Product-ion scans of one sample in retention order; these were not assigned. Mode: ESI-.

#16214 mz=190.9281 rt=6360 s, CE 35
- DOMINANT (> 20 %): 146.881

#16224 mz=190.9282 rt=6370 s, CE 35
- DOMINANT (> 20 %): 146.865

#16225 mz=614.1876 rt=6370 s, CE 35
- DOMINANT (> 20 %): 596.009, 531.805, 552.551
- INTERMEDIATE (5–20 %): 570.951

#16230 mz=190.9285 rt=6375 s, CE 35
- DOMINANT (> 20 %): 146.909

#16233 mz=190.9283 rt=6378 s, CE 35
- DOMINANT (> 20 %): 146.916

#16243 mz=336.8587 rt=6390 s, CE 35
- DOMINANT (> 20 %): 190.960, 292.852
- INTERMEDIATE (5–20 %): 262.800, 146.982

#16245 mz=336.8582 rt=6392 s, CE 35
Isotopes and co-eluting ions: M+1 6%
- DOMINANT (> 20 %): 190.918, 292.820
- INTERMEDIATE (5–20 %): 146.945, 262.862
- MINOR (≤ 5 %): 275.003

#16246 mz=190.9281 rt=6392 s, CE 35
- DOMINANT (> 20 %): 146.854

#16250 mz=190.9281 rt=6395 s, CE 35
- DOMINANT (> 20 %): 146.843

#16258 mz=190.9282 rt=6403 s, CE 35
- DOMINANT (> 20 %): 146.893

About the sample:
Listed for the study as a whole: Petroselinum crispum, blank sample
Instrument: LTQ-FT (Thermo Fisher Scientific)
Sample: treatment: cultivation shelf grown; cultivar: Paramount; tissue: root; organism: Petroselinum crispum
Title: LC-MS analysis of parsley
